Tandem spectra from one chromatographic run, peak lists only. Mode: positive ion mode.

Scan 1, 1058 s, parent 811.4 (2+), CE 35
strong (>30%): 679.8 680.4 736.6
medium (5-30%): 666.1 722.7 737.4 788.2 1164.4 1165.5 1221.5

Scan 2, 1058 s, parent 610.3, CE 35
strong (>30%): 397.3 448.2
medium (5-30%): 195.1 236.2 365.3 368.2 398.3 436.1 449.1 577.2

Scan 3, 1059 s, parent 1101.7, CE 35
strong (>30%): 665.3
medium (5-30%): 485.3 486.2 504.2 607.2 647.2 1043.4 1083.6
weak (<5%): 339.1 632.3

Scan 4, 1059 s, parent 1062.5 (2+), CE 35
strong (>30%): 948.6
medium (5-30%): 884.0 936.3 939.5 940.1 1020.3 1040.7 1104.3 1949.6 1950.7

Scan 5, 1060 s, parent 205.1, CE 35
strong (>30%): 188.1

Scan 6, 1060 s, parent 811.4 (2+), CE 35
strong (>30%): 680.1 736.6
medium (5-30%): 666.1 681.0 723.1 737.4 788.6 1164.5 1165.5 1222.5

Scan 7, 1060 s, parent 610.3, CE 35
strong (>30%): 397.2 448.2
medium (5-30%): 195.1 236.1 365.2 368.1 398.2 436.1 449.2 577.2

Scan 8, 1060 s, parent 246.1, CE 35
strong (>30%): 204.0 228.0
medium (5-30%): 200.1 202.1 205.0 208.4 216.0 218.2 229.3 237.0

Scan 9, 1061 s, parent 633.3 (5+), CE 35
strong (>30%): 597.5 718.2 746.5
medium (5-30%): 596.5 603.5 610.8 713.5 717.6 720.9 742.1

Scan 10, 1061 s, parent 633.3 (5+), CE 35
strong (>30%): 597.5 717.9 746.7
medium (5-30%): 593.5 607.1 620.9 713.6 720.8 742.4 746.1

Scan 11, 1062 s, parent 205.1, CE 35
strong (>30%): 188.1

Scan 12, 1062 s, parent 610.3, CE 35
strong (>30%): 397.3 448.2
medium (5-30%): 195.1 365.2 368.2 398.3 436.2 449.3 577.2 578.3

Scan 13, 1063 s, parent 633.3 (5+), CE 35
strong (>30%): 597.5 718.0 746.6
medium (5-30%): 594.0 606.9 610.8 621.0 741.4 742.3 763.1

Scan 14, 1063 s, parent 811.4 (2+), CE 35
strong (>30%): 680.0 736.2 737.0
medium (5-30%): 665.8 666.5 723.0 788.1 1164.4 1165.5 1221.5

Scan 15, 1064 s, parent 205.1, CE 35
strong (>30%): 188.1

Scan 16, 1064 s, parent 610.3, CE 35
strong (>30%): 397.3 448.2
medium (5-30%): 195.2 365.3 368.2 398.2 436.1 449.2 577.3 578.3

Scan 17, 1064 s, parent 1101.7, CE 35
strong (>30%): 665.2
medium (5-30%): 339.2 485.3 486.3 607.3 647.3 834.2 892.2 1043.4 1083.5

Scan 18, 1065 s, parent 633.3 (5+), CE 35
strong (>30%): 597.4 717.9 746.4
medium (5-30%): 593.8 607.3 621.1 713.5 742.1 763.1 770.1

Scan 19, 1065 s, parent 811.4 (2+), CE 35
strong (>30%): 679.8 680.5 736.6
medium (5-30%): 666.0 722.6 737.4 788.6 1065.4 1164.4 1165.5

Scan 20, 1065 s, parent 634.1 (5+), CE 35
strong (>30%): 597.6 717.9 746.3 746.9
medium (5-30%): 594.1 596.9 610.8 621.4 713.3 718.6

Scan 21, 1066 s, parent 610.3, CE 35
strong (>30%): 397.2 448.2
medium (5-30%): 195.1 236.2 365.2 368.1 398.2 436.2 449.3 577.2

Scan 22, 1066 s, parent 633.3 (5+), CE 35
strong (>30%): 597.5 717.9 746.5
medium (5-30%): 610.7 617.6 619.2 713.8 742.1 745.2 762.9

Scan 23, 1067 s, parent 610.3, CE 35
strong (>30%): 397.2 448.2
medium (5-30%): 195.1 236.2 365.2 368.2 398.2 436.1 449.2 577.2

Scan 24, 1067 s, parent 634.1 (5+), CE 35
strong (>30%): 597.7 717.7 718.3 746.6
medium (5-30%): 594.1 597.1 610.9 617.5 621.2 742.0

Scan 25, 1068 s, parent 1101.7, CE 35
strong (>30%): 665.3
medium (5-30%): 339.2 485.3 486.2 607.2 647.3 1043.3 1083.6
weak (<5%): 632.2 891.5

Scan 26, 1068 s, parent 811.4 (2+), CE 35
strong (>30%): 679.8 680.5 736.5
medium (5-30%): 666.1 722.7 737.4 788.4 1164.4 1165.5 1221.4

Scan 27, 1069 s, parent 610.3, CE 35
strong (>30%): 397.2 448.2
medium (5-30%): 195.1 236.2 365.2 368.2 398.3 436.1 449.2 577.2

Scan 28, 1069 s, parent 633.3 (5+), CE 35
strong (>30%): 597.3 717.9 746.0 746.6
medium (5-30%): 610.8 619.3 726.0 730.4 741.9 763.2

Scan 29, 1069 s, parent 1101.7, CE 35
strong (>30%): 665.2
medium (5-30%): 339.2 391.3 485.3 486.3 607.3 647.3 892.3 1043.4 1083.4

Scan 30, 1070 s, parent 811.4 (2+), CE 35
strong (>30%): 680.1 736.6
medium (5-30%): 666.1 681.0 722.6 737.4 788.1 1065.4 1164.5 1165.5

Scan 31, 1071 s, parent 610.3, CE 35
strong (>30%): 397.3 448.2
medium (5-30%): 195.1 365.2 368.2 398.3 436.1 449.2 577.2 578.2

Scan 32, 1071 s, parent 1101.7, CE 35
strong (>30%): 665.2
medium (5-30%): 339.1 485.2 486.3 504.2 607.4 647.3 892.2 1043.4 1083.6

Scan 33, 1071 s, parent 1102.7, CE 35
strong (>30%): 665.2 666.3 1044.2 1084.5
medium (5-30%): 485.4 486.3 487.3 607.3 647.3 648.4

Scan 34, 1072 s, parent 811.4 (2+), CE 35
strong (>30%): 680.1 736.6
medium (5-30%): 665.8 666.5 722.6 737.4 788.0 1164.4 1165.5 1221.5

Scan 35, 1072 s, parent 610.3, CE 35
strong (>30%): 397.2 448.2
medium (5-30%): 195.1 236.1 365.2 368.2 398.3 436.2 449.2 577.2

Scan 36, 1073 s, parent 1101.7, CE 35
strong (>30%): 665.3
medium (5-30%): 339.2 485.2 486.2 607.2 647.2 891.3 892.2 1043.4 1083.5

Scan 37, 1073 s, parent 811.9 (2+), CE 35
strong (>30%): 680.1 680.9 736.7 737.5
medium (5-30%): 666.2 666.9 722.8 788.5 1165.5 1166.5

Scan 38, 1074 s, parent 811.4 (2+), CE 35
strong (>30%): 679.8 680.5 736.3 737.0
medium (5-30%): 666.5 722.8 788.1 1164.5 1165.5 1221.5

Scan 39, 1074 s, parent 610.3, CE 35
strong (>30%): 397.2 448.2
medium (5-30%): 195.1 365.3 368.2 398.3 436.1 449.2 577.2 578.2

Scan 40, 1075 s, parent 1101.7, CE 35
strong (>30%): 665.2
medium (5-30%): 339.2 485.2 486.2 607.2 647.2 891.3 892.5 1043.4 1083.6

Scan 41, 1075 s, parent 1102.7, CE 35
strong (>30%): 665.2 666.3 1084.5
medium (5-30%): 485.2 486.3 504.3 607.4 647.3 648.3 1044.5

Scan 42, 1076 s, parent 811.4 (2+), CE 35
strong (>30%): 679.8 680.5 736.6
medium (5-30%): 666.0 722.6 737.4 788.1 1164.5 1165.5 1221.4

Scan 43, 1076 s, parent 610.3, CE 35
strong (>30%): 397.2 448.2
medium (5-30%): 195.1 365.2 368.2 398.2 436.2 449.3 577.2 578.2

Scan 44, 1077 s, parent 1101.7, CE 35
strong (>30%): 665.2
medium (5-30%): 339.3 391.3 485.3 486.3 607.3 647.3 892.3 1043.3 1083.5

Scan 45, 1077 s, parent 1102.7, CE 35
strong (>30%): 665.2 666.2 1084.5
medium (5-30%): 485.3 486.2 607.5 647.2 648.3 892.2 1044.4

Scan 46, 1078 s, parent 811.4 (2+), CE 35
strong (>30%): 666.1 679.7 680.4 736.2 737.0
medium (5-30%): 723.1 788.1 1164.5 1165.5 1222.5

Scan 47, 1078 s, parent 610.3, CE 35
strong (>30%): 397.2 448.2
medium (5-30%): 195.0 236.1 365.2 368.2 398.2 436.2 449.2 577.2

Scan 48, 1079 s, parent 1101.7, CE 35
strong (>30%): 665.2
medium (5-30%): 391.2 485.2 486.2 504.2 607.3 647.2 891.4 1043.3 1083.5

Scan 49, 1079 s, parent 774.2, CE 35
strong (>30%): 308.4 694.2
medium (5-30%): 307.7 621.4 651.0 719.4 720.8 723.4 739.7 751.2

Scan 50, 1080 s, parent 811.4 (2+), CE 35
strong (>30%): 666.1 679.7 680.4 736.3 737.0
medium (5-30%): 722.6 788.1 1164.5 1165.5 1221.5

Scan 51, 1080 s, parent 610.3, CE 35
strong (>30%): 397.2 448.1
medium (5-30%): 195.1 236.1 365.2 368.1 398.3 436.2 449.1 577.3

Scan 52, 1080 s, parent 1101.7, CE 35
strong (>30%): 665.2
medium (5-30%): 339.2 485.3 486.3 607.3 647.1 891.3 892.3 1043.3 1083.5

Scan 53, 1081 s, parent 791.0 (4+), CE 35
strong (>30%): 775.5 1000.1 1000.8
medium (5-30%): 770.8 951.2 951.8 963.4 998.2 1005.9 1010.9

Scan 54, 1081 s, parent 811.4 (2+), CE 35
strong (>30%): 666.1 680.0 736.3 737.1
medium (5-30%): 722.6 788.1 1065.4 1164.4 1165.5 1221.5

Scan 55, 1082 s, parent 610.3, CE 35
strong (>30%): 397.2 448.2
medium (5-30%): 195.1 365.2 368.1 398.3 436.2 449.2 577.2 578.3

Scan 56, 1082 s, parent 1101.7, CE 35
strong (>30%): 665.2
medium (5-30%): 391.3 485.3 486.2 607.3 647.2 891.4 1043.3 1083.6
weak (<5%): 339.2

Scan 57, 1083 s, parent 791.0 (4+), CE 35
strong (>30%): 775.6 963.6 1000.4
medium (5-30%): 771.3 774.9 951.3 1001.1 1005.8 1006.8 1010.6

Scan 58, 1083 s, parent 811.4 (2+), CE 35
strong (>30%): 666.1 680.4 736.6
medium (5-30%): 679.7 722.6 737.4 788.3 1164.4 1165.4 1221.5

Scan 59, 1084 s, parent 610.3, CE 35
strong (>30%): 397.2 448.2
medium (5-30%): 195.1 236.2 365.3 368.2 398.2 436.1 449.2 577.2

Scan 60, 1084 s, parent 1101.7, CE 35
strong (>30%): 665.2
medium (5-30%): 339.2 485.3 486.2 607.2 647.2 891.4 892.5 1043.4 1083.5

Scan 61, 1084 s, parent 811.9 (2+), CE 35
strong (>30%): 680.2 680.9 736.7 737.5
medium (5-30%): 666.3 667.0 722.8 788.5 1165.5 1166.4

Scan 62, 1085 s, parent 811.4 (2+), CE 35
strong (>30%): 680.1 736.6
medium (5-30%): 665.8 666.5 681.0 722.3 737.4 788.1 1164.5 1165.5

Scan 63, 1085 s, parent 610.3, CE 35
strong (>30%): 397.2 448.1
medium (5-30%): 195.0 236.1 365.2 368.2 398.2 436.0 449.2 577.2

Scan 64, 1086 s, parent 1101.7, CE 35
strong (>30%): 665.2
medium (5-30%): 339.2 485.3 486.3 504.2 607.2 647.3 834.3 1043.4 1083.5

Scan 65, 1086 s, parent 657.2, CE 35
strong (>30%): 333.1 495.0

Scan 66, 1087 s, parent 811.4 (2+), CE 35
strong (>30%): 679.8 680.4 736.5
medium (5-30%): 666.1 722.6 737.4 788.5 1164.5 1165.5 1221.5

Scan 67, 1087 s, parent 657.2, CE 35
strong (>30%): 333.1 495.0

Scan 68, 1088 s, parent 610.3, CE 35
strong (>30%): 397.2 448.2
medium (5-30%): 195.2 236.1 365.2 368.1 398.2 436.1 449.2 577.2

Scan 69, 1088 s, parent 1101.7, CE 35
strong (>30%): 665.3
medium (5-30%): 339.2 485.3 486.2 514.3 607.4 647.3 1043.3 1083.5
weak (<5%): 632.2

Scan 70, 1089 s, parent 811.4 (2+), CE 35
strong (>30%): 680.0 736.6
medium (5-30%): 665.7 666.4 680.9 722.7 737.4 788.5 1164.4 1165.4

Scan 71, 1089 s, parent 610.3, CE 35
strong (>30%): 397.2 398.2 448.2
medium (5-30%): 195.1 365.1 368.2 436.1 449.2 577.2 578.4

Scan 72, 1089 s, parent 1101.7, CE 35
strong (>30%): 665.3
medium (5-30%): 339.1 485.3 486.2 607.4 647.3 892.4 1043.3 1083.5
weak (<5%): 504.2

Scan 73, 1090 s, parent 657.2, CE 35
strong (>30%): 333.0 495.0
medium (5-30%): 639.4 642.0

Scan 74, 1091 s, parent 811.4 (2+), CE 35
strong (>30%): 679.8 680.5 736.6
medium (5-30%): 666.1 722.4 723.0 737.4 788.0 1164.5 1165.4

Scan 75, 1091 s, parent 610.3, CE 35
strong (>30%): 397.2 448.2
medium (5-30%): 195.2 365.2 368.2 398.2 436.1 449.2 577.2 578.2

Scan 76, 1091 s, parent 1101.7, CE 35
strong (>30%): 665.2
medium (5-30%): 339.2 485.2 486.3 607.3 647.2 892.1 1043.5 1083.5
weak (<5%): 391.3

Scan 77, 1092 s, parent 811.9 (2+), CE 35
strong (>30%): 680.0 680.7 736.7 737.5
medium (5-30%): 666.2 722.7 788.3 1066.4 1165.5 1222.5

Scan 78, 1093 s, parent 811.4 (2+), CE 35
strong (>30%): 680.0 736.5
medium (5-30%): 666.1 722.6 737.5 787.8 788.6 1164.5 1165.5 1221.5

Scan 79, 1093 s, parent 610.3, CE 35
strong (>30%): 397.2 448.2
medium (5-30%): 195.1 236.3 365.2 368.1 398.2 436.2 449.2 577.2

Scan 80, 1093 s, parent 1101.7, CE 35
strong (>30%): 665.2
medium (5-30%): 339.2 485.2 486.3 504.3 647.3 891.5 892.4 1043.4 1083.5

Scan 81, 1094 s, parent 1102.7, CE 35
strong (>30%): 648.4 665.2 666.3 1044.4 1084.5
medium (5-30%): 391.3 485.3 486.3 608.4 647.3

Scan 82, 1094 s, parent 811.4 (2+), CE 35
strong (>30%): 680.1 736.6
medium (5-30%): 665.8 666.5 723.1 737.4 788.0 1164.4 1165.5 1221.5

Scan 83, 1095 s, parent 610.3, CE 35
strong (>30%): 397.2 448.2
medium (5-30%): 195.1 236.2 365.2 398.2 436.2 449.2 577.2 578.2

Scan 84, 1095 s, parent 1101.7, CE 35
strong (>30%): 665.3
medium (5-30%): 339.1 485.2 486.2 607.3 647.2 1043.4 1083.5
weak (<5%): 504.2 892.4

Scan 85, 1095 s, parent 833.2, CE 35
strong (>30%): 347.1 509.0
medium (5-30%): 332.1 670.9

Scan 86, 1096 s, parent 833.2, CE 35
strong (>30%): 347.2 509.0
medium (5-30%): 332.2 670.9

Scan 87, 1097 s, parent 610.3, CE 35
strong (>30%): 397.2 448.1
medium (5-30%): 195.1 365.2 368.2 398.3 436.1 449.1 577.2 578.3

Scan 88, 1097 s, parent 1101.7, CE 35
strong (>30%): 647.3 665.3
medium (5-30%): 339.2 485.3 486.2 504.2 607.3 892.3 1043.4 1083.5

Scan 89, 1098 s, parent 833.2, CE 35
strong (>30%): 347.1 509.0
medium (5-30%): 332.1 670.9

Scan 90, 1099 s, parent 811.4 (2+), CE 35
strong (>30%): 680.0 736.6
medium (5-30%): 666.1 680.9 722.6 737.5 788.5 1164.4 1165.5 1221.5

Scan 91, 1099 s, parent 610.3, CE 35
strong (>30%): 397.2 448.2
medium (5-30%): 195.1 236.1 365.1 368.2 398.2 436.2 449.3 577.2

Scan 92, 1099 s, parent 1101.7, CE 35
strong (>30%): 665.2
medium (5-30%): 339.1 485.2 486.4 607.3 647.3 892.3 988.2 1043.4 1083.5

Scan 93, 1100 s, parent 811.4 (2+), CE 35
strong (>30%): 680.1 736.5
medium (5-30%): 665.8 666.5 681.0 723.0 737.4 788.6 1164.5 1165.5

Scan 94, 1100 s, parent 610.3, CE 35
strong (>30%): 397.2 448.2
medium (5-30%): 195.2 236.1 365.2 368.2 398.2 436.0 449.2 577.3

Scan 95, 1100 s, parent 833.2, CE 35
strong (>30%): 347.1 509.0
medium (5-30%): 332.1 670.9

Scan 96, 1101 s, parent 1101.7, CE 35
strong (>30%): 665.2
medium (5-30%): 339.2 485.2 486.2 504.3 607.3 647.2 891.5 1043.3 1083.5

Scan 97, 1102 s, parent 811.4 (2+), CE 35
strong (>30%): 680.1 736.6
medium (5-30%): 666.0 680.9 723.0 737.5 788.1 1164.4 1165.4 1221.4

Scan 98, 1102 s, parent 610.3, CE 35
strong (>30%): 397.2 448.1
medium (5-30%): 195.1 236.2 365.2 368.2 398.2 436.2 449.2 577.2

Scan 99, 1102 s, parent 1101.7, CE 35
strong (>30%): 665.2
medium (5-30%): 485.3 486.3 504.3 607.3 647.3 892.2 1043.3 1083.5
weak (<5%): 391.3

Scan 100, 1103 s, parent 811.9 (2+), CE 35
strong (>30%): 680.2 736.8 737.5
medium (5-30%): 666.6 681.0 723.0 788.2 789.0 1164.5 1165.5

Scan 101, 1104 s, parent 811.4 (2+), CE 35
strong (>30%): 679.7 680.4 736.6
medium (5-30%): 666.1 722.6 737.4 788.1 1164.5 1165.4 1221.5

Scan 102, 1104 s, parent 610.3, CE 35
strong (>30%): 397.2 448.2
medium (5-30%): 195.1 365.2 368.2 398.2 436.2 449.2 577.2 578.3

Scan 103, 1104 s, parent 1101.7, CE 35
strong (>30%): 665.3
medium (5-30%): 339.2 485.3 486.3 504.2 607.3 647.3 892.3 1043.4 1083.5

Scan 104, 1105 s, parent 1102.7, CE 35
strong (>30%): 665.2 666.3 1084.7
medium (5-30%): 485.3 486.2 607.2 608.1 647.2 648.2 1044.4

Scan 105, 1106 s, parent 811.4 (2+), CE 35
strong (>30%): 680.1 736.6
medium (5-30%): 666.1 681.0 723.0 737.4 788.0 1164.4 1165.5 1221.5

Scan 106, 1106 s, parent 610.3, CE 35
strong (>30%): 397.2 448.2
medium (5-30%): 195.1 236.1 365.2 368.2 398.2 436.1 449.2 577.2

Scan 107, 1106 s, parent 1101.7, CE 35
strong (>30%): 665.3
medium (5-30%): 339.1 391.3 485.3 486.3 504.2 607.2 647.3 1043.2 1083.5

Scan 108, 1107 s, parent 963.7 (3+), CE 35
strong (>30%): 926.8 932.8 940.6 942.2 943.0 945.9 948.3
medium (5-30%): 919.8 927.6 937.1

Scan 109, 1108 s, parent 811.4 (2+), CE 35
strong (>30%): 666.1 679.7 680.5 736.2 737.0
medium (5-30%): 723.0 788.1 1164.4 1165.5 1221.5

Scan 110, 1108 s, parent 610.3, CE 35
strong (>30%): 397.2 448.1
medium (5-30%): 195.1 236.1 365.2 368.2 398.2 436.1 449.2 577.2

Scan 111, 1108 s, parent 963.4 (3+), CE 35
strong (>30%): 926.8 932.9 942.6 946.2 948.3
medium (5-30%): 903.5 921.3 923.5 934.1 1354.6

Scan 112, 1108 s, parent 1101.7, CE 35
strong (>30%): 647.2 665.2
medium (5-30%): 339.1 485.3 486.2 607.2 632.3 892.4 1043.4 1083.6

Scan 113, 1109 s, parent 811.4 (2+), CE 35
strong (>30%): 680.1 736.6
medium (5-30%): 666.0 681.0 722.6 737.5 788.1 1164.5 1165.5 1221.5

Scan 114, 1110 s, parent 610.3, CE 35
strong (>30%): 397.2 448.2
medium (5-30%): 195.2 236.2 365.2 368.2 398.3 436.1 449.3 577.2

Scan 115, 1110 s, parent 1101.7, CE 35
strong (>30%): 665.2
medium (5-30%): 339.1 391.3 485.3 486.2 607.3 647.3 892.2 1043.4 1083.5

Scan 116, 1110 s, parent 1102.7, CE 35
strong (>30%): 648.4 665.2 666.2 1084.6
medium (5-30%): 485.3 486.2 607.2 608.2 647.3 1044.4

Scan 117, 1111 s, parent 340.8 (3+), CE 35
strong (>30%): 461.3
medium (5-30%): 325.6 331.6 438.4 452.3 475.2
weak (<5%): 315.8 396.9

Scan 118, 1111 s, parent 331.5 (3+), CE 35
strong (>30%): 315.9 461.3
medium (5-30%): 306.3 316.6 322.3 396.8 424.1 438.4 447.2 475.3

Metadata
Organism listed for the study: Spinacia oleracea
MS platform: LTQ-FT (Thermo Fisher Scientific)
This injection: tissue: leaf; treatment: normal film; organism: Spinacia oleracea
Repository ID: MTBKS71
